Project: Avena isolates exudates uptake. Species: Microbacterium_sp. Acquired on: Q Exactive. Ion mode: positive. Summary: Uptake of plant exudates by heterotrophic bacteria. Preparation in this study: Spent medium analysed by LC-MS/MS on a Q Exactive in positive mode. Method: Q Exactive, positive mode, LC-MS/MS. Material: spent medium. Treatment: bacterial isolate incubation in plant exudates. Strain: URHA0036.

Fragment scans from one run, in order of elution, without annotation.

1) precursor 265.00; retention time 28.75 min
241.988 (999), 223.978 (405), 256.004 (327), 237.994 (20)

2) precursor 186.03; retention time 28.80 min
163.019 (999), 181.029 (889), 88.023 (388), 83.086 (35),
142.069 (31), 130.939 (27), 128.954 (23)

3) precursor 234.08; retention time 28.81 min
234.077 (999), 144.994 (719), 128.954 (484), 205.123 (123),
112.074 (99), 149.060 (92), 98.041 (65), 158.109 (53)

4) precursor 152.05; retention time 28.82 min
152.048 (999), 59.074 (159), 58.066 (151), 64.053 (7)

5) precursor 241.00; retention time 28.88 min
213.993 (999), 232.005 (633), 223.977 (625), 111.939 (82),
85.955 (81), 163.877 (74), 99.929 (74)

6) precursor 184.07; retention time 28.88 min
86.097 (999), 125.000 (573), 60.082 (143)

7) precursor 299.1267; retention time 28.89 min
187.002 (999), 130.939 (420), 243.064 (194), 153.014 (62),
152.097 (46), 57.071 (40), 67.038 (33)

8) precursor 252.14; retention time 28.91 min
98.985 (999), 104.108 (632), 241.988 (420), 223.978 (157),
69.035 (78), 59.050 (61), 132.102 (48), 176.990 (45),
127.035 (34), 130.081 (33)

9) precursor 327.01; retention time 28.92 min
98.985 (999), 174.993 (470), 251.001 (153), 244.935 (26),
139.011 (24), 167.810 (22), 95.952 (21)

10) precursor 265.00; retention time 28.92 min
241.988 (999), 223.977 (357), 256.004 (314)

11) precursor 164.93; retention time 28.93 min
164.931 (999), 142.036 (762), 119.020 (240), 62.983 (153),
160.046 (64), 124.025 (43), 105.003 (41), 137.029 (36),
75.065 (34)

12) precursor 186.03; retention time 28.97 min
181.029 (999), 163.019 (964), 88.022 (557), 130.939 (39),
83.087 (37), 128.954 (36), 182.034 (30), 139.019 (25),
164.022 (22), 142.068 (21), 168.080 (21)
